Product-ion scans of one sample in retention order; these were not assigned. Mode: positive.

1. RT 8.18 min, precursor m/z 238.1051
mz,intensity
81.033,22
85.067,23
90.939,34
92.052,71
93.055,31
97.008,28
105.037,28
105.071,23
110.103,24
120.046,43
125.004,45
125.960,23
134.056,22
134.974,23
137.960,25
140.059,28
146.995,28
149.103,26
155.059,26
177.083,31
179.027,25
181.986,23
182.077,24
183.107,27
186.075,26
195.015,29
199.042,23
200.958,24
209.063,23
209.093,34
209.963,24
210.108,88
211.073,26
211.086,100
217.019,28
236.154,33

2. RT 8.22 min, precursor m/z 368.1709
mz,intensity
130.049,12
133.086,13
144.041,11
152.064,25
153.072,7
165.069,22
166.067,16
166.088,8
167.086,31
168.086,17
176.059,21
177.072,11
177.087,8
179.058,18
181.066,19
184.072,10
193.090,39
194.099,21
194.121,10
195.101,10
204.080,10
205.095,8
207.065,8
207.990,10
220.077,8
222.090,100
222.106,31
222.130,15
223.098,48
223.121,13
238.097,15
239.100,10
239.119,20
283.163,8
314.944,7
324.218,9

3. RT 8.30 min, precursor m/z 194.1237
mz,intensity
77.036,5
89.040,8
89.050,7
101.963,4
107.051,8
107.067,13
125.005,11
133.067,14
134.084,6
135.045,100
136.050,12
138.065,4
167.028,8
192.135,12
192.146,4
192.163,6

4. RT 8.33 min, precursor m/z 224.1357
mz,intensity
77.039,6
78.046,14
79.055,10
85.949,4
91.056,23
91.072,4
92.061,9
93.069,35
93.075,31
94.062,4
94.074,15
103.043,5
103.056,8
105.037,10
115.055,4
117.963,5
119.051,9
120.060,4
121.064,59
122.034,5
123.871,4
124.060,4
132.045,4
135.040,5
135.063,4
137.013,4
156.963,4
165.055,100
165.077,9
166.054,5
176.944,4
178.151,5
180.075,5
184.966,5
202.866,5
209.123,4

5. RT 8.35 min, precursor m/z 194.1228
mz,intensity
79.055,7
89.039,8
90.047,8
95.058,7
97.010,18
103.055,6
105.070,12
105.107,4
106.997,8
107.047,33
108.058,5
118.084,8
124.998,7
125.059,8
131.953,9
133.007,7
133.066,39
134.066,12
134.988,8
135.044,100
135.074,9
135.116,4
136.004,3
136.045,13
137.061,8
138.164,5
139.021,10
141.032,3
149.107,6
155.996,6
167.083,5
194.122,23

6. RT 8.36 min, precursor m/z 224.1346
mz,intensity
77.037,9
78.046,7
79.056,13
91.014,8
91.056,54
93.069,78
93.097,6
102.998,4
103.051,5
103.065,4
104.058,6
105.072,8
107.086,8
108.055,6
114.945,7
118.064,5
119.049,18
120.056,13
121.065,28
121.076,9
122.069,11
132.968,6
135.054,7
135.111,4
149.021,4
163.042,17
165.055,100
165.096,4
166.060,6
166.087,5
194.996,7
196.141,5
213.070,6
218.062,5
222.114,5
222.175,5

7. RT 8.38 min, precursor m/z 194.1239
mz,intensity
79.051,6
89.039,6
91.053,15
94.064,4
95.048,13
100.046,6
105.066,7
107.050,55
108.039,3
108.914,7
116.001,7
121.099,6
133.066,15
134.066,21
135.046,100
135.065,20
136.048,12
136.057,7
148.081,7
148.986,7
151.990,3
166.050,6
185.056,9
194.121,20

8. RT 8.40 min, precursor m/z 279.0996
mz,intensity
90.945,5
100.966,4
104.052,4
105.077,4
121.036,7
125.962,6
128.089,5
130.079,5
136.953,9
148.989,4
149.024,47
149.051,7
152.063,7
153.070,9
153.955,16
153.964,5
160.962,7
172.999,5
176.984,30
177.982,9
177.987,8
178.979,8
179.001,9
179.043,4
194.993,10
197.007,6
200.990,5
201.044,10
203.002,8
205.998,4
219.057,26
220.030,6
221.009,12
221.017,11
226.889,5
279.096,100

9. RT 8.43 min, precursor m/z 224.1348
mz,intensity
85.080,8
90.045,7
91.053,61
91.074,6
92.058,5
93.070,77
93.097,6
94.074,11
95.048,13
97.968,6
102.048,6
103.058,5
107.051,6
108.957,5
115.055,4
119.044,21
120.060,6
120.922,4
121.066,41
122.068,6
131.976,4
139.034,4
143.972,4
163.034,13
164.012,5
165.054,100
165.085,8
166.060,26
166.127,6
168.072,8
178.135,5
187.121,5
195.210,5
206.097,6
207.060,7
222.127,5

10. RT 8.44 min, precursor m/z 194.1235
mz,intensity
91.056,9
105.048,7
105.072,22
106.072,8
107.047,25
107.061,9
108.051,8
116.976,4
122.112,3
125.003,9
133.065,6
134.070,7
134.848,4
135.044,100
138.065,7
140.981,4
168.948,8
178.094,6
184.962,8
194.124,23

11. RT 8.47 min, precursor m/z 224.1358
mz,intensity
89.942,6
91.031,6
91.055,100
91.091,9
93.070,89
93.098,9
103.055,8
107.047,11
115.073,6
119.049,31
120.052,17
120.931,6
121.065,64
121.088,18
122.066,16
125.059,9
130.988,9
131.978,8
133.060,7
136.111,7
145.073,7
147.067,10
149.024,15
153.957,8
154.037,8
164.079,8
165.054,95
165.136,9
165.153,6
166.059,22
172.042,12
177.957,8
181.067,7
182.960,8
197.069,11
209.092,8

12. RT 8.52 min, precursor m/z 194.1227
mz,intensity
77.019,7
89.041,9
103.051,8
105.062,8
105.071,12
107.048,48
107.066,9
107.961,5
108.055,7
120.963,9
131.953,5
133.033,3
133.065,28
134.928,6
135.046,100
135.079,8
136.046,28
137.063,6
138.960,8
148.995,8
150.967,4
151.025,7
167.026,9
176.079,4
176.226,3
187.959,8
192.138,7

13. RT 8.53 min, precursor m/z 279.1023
mz,intensity
84.956,23
109.099,12
111.046,12
114.971,13
120.956,16
134.970,18
141.068,13
149.011,53
149.014,55
149.023,100
150.019,23
152.064,22
153.954,20
159.969,25
162.966,19
167.033,30
173.053,31
176.987,47
177.981,17
177.992,30
178.977,17
179.002,17
194.994,30
196.003,28
200.002,19
201.049,40
202.099,13
203.002,37
205.014,21
219.057,87
219.112,55
220.058,16
233.020,13
236.031,19
236.067,13
237.132,15

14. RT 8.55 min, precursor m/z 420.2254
mz,intensity
85.111,17
96.094,16
106.066,48
130.048,29
156.149,15
158.082,17
160.080,17
161.089,18
163.074,19
169.089,15
178.129,15
179.029,16
181.069,18
184.122,17
227.110,26
228.141,24
238.123,15
242.148,18
250.000,16
256.144,21
258.086,15
270.013,17
272.188,16
273.158,52
274.145,100
290.076,15
291.179,23
301.122,16
316.175,22
339.175,15
344.155,20
347.226,16
357.063,18
357.199,25
387.791,16
403.187,20

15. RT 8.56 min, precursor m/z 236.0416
mz,intensity
97.008,22
98.981,18
103.061,20
118.941,22
119.061,18
123.010,18
125.005,100
125.960,14
145.991,20
146.015,14
148.989,19
149.100,18
149.978,14
151.948,18
153.020,19
162.983,16
165.033,34
173.074,37
176.012,19
177.062,16
177.978,21
179.103,17
189.132,24
192.081,36
192.979,15
193.064,18
193.077,22
194.973,18
194.996,32
195.039,21
207.997,20
209.019,16
225.080,17
229.975,19
230.912,18
231.944,39

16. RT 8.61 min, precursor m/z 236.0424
mz,intensity
82.078,20
84.977,14
95.049,22
106.940,23
117.958,17
118.969,33
125.000,39
128.941,22
128.970,26
134.976,17
137.047,17
138.079,22
146.987,18
150.963,16
153.002,17
153.982,25
175.998,16
176.974,30
176.984,100
177.058,20
178.972,16
179.066,20
180.980,22
181.062,21
182.030,17
193.031,51
197.131,25
207.084,18
207.969,22
208.994,17
209.067,20
211.941,17
216.965,19
217.173,24
226.884,17
232.067,16

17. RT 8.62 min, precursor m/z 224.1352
mz,intensity
77.039,13
78.042,6
79.054,11
82.078,6
88.906,5
89.089,6
91.055,89
92.057,6
93.070,56
94.073,5
102.052,6
102.970,5
103.055,13
105.062,5
107.047,6
120.079,5
121.064,29
122.978,6
138.920,5
144.083,6
145.062,7
147.114,5
148.959,5
163.037,4
163.112,5
165.056,100
165.166,5
166.056,14
166.071,6
171.032,5
177.019,7
178.968,6
185.990,5
206.123,6
209.125,5
222.114,5

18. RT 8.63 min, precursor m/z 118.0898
mz,intensity
91.052,5
92.877,4
105.034,8
107.132,4
114.045,17
118.086,100

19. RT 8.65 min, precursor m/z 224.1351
mz,intensity
77.041,8
79.056,17
91.054,76
93.070,98
93.123,10
95.047,15
99.045,7
102.049,5
103.054,21
106.064,8
115.963,11
118.971,7
119.046,21
120.055,7
121.066,58
122.065,7
122.073,6
130.979,8
132.969,14
133.011,9
143.947,5
146.094,7
148.987,6
165.055,100
165.078,17
168.060,7
177.957,7
180.065,5
195.976,5
200.969,6
200.986,7
205.172,5
206.116,7
210.124,5
222.125,7
224.138,35

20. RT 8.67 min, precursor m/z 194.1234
mz,intensity
89.040,5
89.877,3
93.032,7
104.079,5
105.069,34
106.072,8
107.049,56
107.073,6
108.055,5
110.072,16
118.941,7
119.088,7
120.079,3
127.091,8
133.069,15
133.090,8
135.045,100
135.077,8
136.048,19
137.045,7
138.090,6
139.021,4
163.991,6
169.036,8
177.095,4
192.134,5
194.120,26

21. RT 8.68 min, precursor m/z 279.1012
mz,intensity
105.032,21
120.081,23
120.092,23
121.032,18
128.060,14
131.069,15
132.970,13
134.974,13
136.955,15
148.984,30
149.024,100
153.960,17
153.995,13
154.084,23
156.079,14
158.975,21
168.044,21
168.980,13
176.983,64
182.973,13
194.994,15
200.985,37
201.038,26
203.998,14
205.017,13
215.022,45
219.058,33
230.991,17
233.031,30
235.997,35
238.034,19
238.049,17
241.066,23
253.988,13
255.001,17
256.012,13

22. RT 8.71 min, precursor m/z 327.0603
mz,intensity
90.945,23
93.055,31
105.071,28
119.083,31
135.084,23
163.102,23
164.046,24
174.006,23
184.070,26
204.953,25
217.902,25
220.140,22
223.009,30
229.876,26
238.149,26
255.165,27
256.005,22
257.071,22
260.136,29
261.023,28
264.928,25
268.105,21
278.168,25
283.095,25
302.997,27
304.983,24
305.050,100
305.064,69
305.093,25
305.130,21
306.061,24
309.125,25
309.165,26
311.198,25
312.173,21
325.148,27

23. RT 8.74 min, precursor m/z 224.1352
mz,intensity
78.044,7
79.065,6
81.031,5
89.042,5
91.054,64
93.070,51
94.075,10
95.055,5
97.064,8
103.052,13
105.052,5
107.051,9
118.041,10
119.047,8
121.033,4
121.068,49
125.005,4
132.979,6
148.980,4
149.017,6
154.994,8
164.050,6
165.053,100
165.078,17
166.060,18
171.010,5
176.978,5
178.121,6
178.998,8
180.094,7
180.143,7
181.009,5
192.064,5
198.899,6
214.943,5
222.123,6

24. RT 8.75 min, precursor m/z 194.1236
mz,intensity
88.951,7
89.040,6
105.070,6
105.082,6
107.047,30
107.058,6
107.100,6
107.954,6
117.940,6
118.971,4
120.045,6
123.978,6
135.043,100
138.061,7
138.079,4
154.943,5
166.040,7
170.940,6
175.019,4

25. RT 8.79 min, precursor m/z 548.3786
mz,intensity
131.070,15
135.088,8
154.081,10
158.082,10
166.054,17
187.130,26
194.018,9
198.041,11
210.922,9
231.161,16
232.105,9
238.889,9
269.053,8
288.108,11
295.206,10
317.932,17
337.215,9
387.899,10
396.052,16
399.404,9
416.676,11
422.956,11
432.996,13
433.023,9
433.856,13
474.127,8
478.286,11
479.958,8
489.164,9
499.036,10
504.027,9
506.064,8
531.341,100
532.322,13
533.348,11
535.510,12

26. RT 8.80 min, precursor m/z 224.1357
mz,intensity
77.039,5
81.033,6
91.052,25
91.128,6
92.061,6
93.069,68
94.072,6
95.045,5
102.051,4
103.054,9
107.051,5
118.068,7
119.049,11
119.058,4
119.083,5
120.077,6
121.065,42
121.075,11
132.961,5
154.956,6
160.072,4
163.073,6
165.053,100
166.044,4
166.058,5
166.089,4
169.038,13
177.961,4
178.082,4
181.034,5
201.973,5
202.014,5
203.962,5
206.072,5
207.973,5
222.105,8

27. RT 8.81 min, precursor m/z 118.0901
mz,intensity
88.935,9
91.055,9
97.894,5
98.039,7
103.054,13
105.060,13
118.086,100

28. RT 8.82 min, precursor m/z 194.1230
mz,intensity
77.039,13
79.059,14
89.057,9
90.040,13
103.069,11
103.963,11
105.004,12
105.070,30
106.072,24
107.046,46
107.072,12
107.118,6
109.098,16
110.032,8
110.050,12
122.039,13
125.003,14
133.061,21
133.090,11
135.001,6
135.044,100
135.066,7
135.109,7
136.047,44
136.061,15
138.868,4
143.976,13
144.861,5
150.073,14
170.926,8
177.980,10
190.964,13
191.197,5
192.136,9
192.214,4

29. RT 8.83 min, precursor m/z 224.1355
mz,intensity
91.054,38
92.057,4
93.032,9
93.069,28
94.071,5
103.054,4
107.043,4
109.063,5
115.973,4
116.972,3
118.941,4
119.059,5
119.926,3
120.055,4
121.063,16
135.041,5
136.993,3
147.047,5
149.023,6
163.039,8
165.054,100
165.083,4
166.056,13
166.960,3
167.035,4
177.115,3
177.951,4
182.958,4
185.977,4
198.011,4
207.126,5
208.099,4

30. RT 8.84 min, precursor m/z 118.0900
mz,intensity
91.053,87
102.054,87
115.965,100

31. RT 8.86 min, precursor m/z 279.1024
mz,intensity
96.958,4
100.989,5
106.983,4
113.964,4
121.028,6
135.948,8
136.948,4
141.957,6
148.994,6
149.023,100
149.996,6
150.036,5
153.956,13
154.077,9
154.080,11
158.966,7
167.032,7
176.986,24
183.040,9
187.033,4
195.017,4
197.006,8
197.129,4
200.000,4
201.056,8
201.257,4
203.005,5
216.964,7
218.942,5
219.058,41
220.062,9
221.009,5
237.026,4
252.862,4
256.066,4
275.880,4

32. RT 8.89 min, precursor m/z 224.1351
mz,intensity
79.048,6
89.039,4
90.993,3
91.053,52
92.060,10
92.088,5
93.070,63
95.046,6
95.086,5
103.047,4
119.049,29
120.057,5
121.065,59
127.039,5
136.081,7
145.954,4
155.983,5
165.053,100
165.068,20
165.197,5
165.212,5
166.055,14
166.826,3
167.075,4
172.985,5
175.986,4
178.957,5
179.000,6
179.049,6
184.956,5
184.972,5
199.070,4
201.058,7
209.021,4
212.039,5
222.180,5

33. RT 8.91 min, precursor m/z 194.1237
mz,intensity
77.037,6
80.050,6
95.052,10
100.997,5
103.056,12
104.055,8
105.071,7
107.049,35
107.072,9
115.094,5
118.064,6
119.059,8
121.028,9
133.063,12
134.065,7
134.077,6
135.043,100
135.057,17
135.075,7
136.079,8
137.022,6
138.032,4
138.065,9
139.025,5
150.092,50
150.111,7
151.088,5
168.102,4
178.086,5
188.930,7

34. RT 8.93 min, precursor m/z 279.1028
mz,intensity
95.003,32
114.928,10
118.088,10
121.032,11
125.963,14
129.068,17
135.057,10
136.956,14
145.965,16
149.023,100
158.973,17
171.040,17
173.050,20
173.065,17
176.972,10
176.984,76
177.984,25
178.017,11
179.001,31
179.013,10
183.033,14
194.994,30
196.000,17
216.976,10
219.030,17
219.057,74
220.890,10
221.010,13
221.093,13
232.174,11
236.034,27
245.073,10
246.052,11
254.999,13
257.059,10
263.175,10

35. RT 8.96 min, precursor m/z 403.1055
mz,intensity
98.974,10
132.084,22
168.111,10
177.996,11
179.878,9
182.923,9
191.059,9
195.030,9
205.148,9
208.997,9
228.944,11
229.122,9
237.969,10
249.149,10
258.110,19
266.046,9
272.989,10
273.944,9
301.098,9
301.135,9
311.084,9
313.104,13
314.107,16
322.135,12
326.001,10
329.054,9
330.839,11
334.931,9
344.098,9
345.090,27
359.748,11
361.946,13
385.081,100
386.086,14
393.202,11
400.978,9

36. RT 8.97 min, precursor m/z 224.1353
mz,intensity
77.040,5
77.103,9
81.058,6
89.039,7
90.951,6
91.053,85
92.063,11
93.069,100
103.054,14
103.063,7
105.030,7
105.048,5
117.072,5
119.050,19
120.052,5
121.063,40
122.034,6
125.001,7
125.046,7
143.956,8
148.989,5
149.946,5
149.968,7
155.964,6
156.802,6
161.974,5
163.034,26
165.054,97
166.061,22
167.051,7
169.034,6
169.990,6
184.939,7
186.956,6
193.173,7
198.893,6

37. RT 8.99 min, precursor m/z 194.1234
mz,intensity
79.062,6
89.037,7
106.991,10
107.048,45
107.055,16
108.054,13
109.976,8
118.038,8
133.023,9
133.062,9
134.063,6
134.839,3
134.873,4
135.047,100
136.045,8
136.068,8
138.072,9
139.038,8
154.028,9
165.035,4
165.833,4
171.948,7
172.957,8
181.071,9
190.958,5
192.140,31

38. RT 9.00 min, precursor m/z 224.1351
mz,intensity
77.041,7
78.047,5
89.040,6
91.054,100
93.069,64
96.974,4
102.044,5
103.046,5
104.065,6
107.064,6
110.096,7
119.049,21
120.055,16
121.064,34
122.071,8
127.055,6
132.952,6
136.063,6
146.963,5
147.078,7
149.026,14
151.937,6
165.054,100
166.056,13
166.075,5
166.089,6
168.104,4
169.066,5
174.994,5
178.974,8
179.107,8
181.023,5
182.084,7
195.079,6
206.941,6
219.870,6

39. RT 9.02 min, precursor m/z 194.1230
mz,intensity
89.039,12
92.903,9
102.945,11
105.045,8
105.069,32
107.049,47
107.062,12
107.089,4
108.053,13
108.115,5
115.051,7
118.043,14
124.993,11
125.001,12
132.864,7
133.062,16
134.024,5
134.068,21
134.100,8
135.045,100
135.057,24
135.102,8
135.175,9
136.050,46
137.101,7
138.066,10
138.917,5
143.998,12
148.034,5
150.131,14
165.057,5
168.948,10
169.946,12
186.937,8
192.142,14

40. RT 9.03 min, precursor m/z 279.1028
mz,intensity
91.056,8
116.979,7
121.037,8
122.033,15
129.061,7
129.071,12
135.968,7
136.953,16
148.970,11
148.997,8
149.023,100
153.073,7
153.956,23
165.128,7
167.000,7
167.035,16
173.052,8
176.985,55
177.981,19
179.002,23
180.970,7
191.003,13
193.171,9
198.082,7
201.043,19
203.010,14
205.028,8
219.042,13
219.061,53
219.874,7
220.077,7
223.897,7
237.033,12
251.882,7
252.030,7
254.191,8
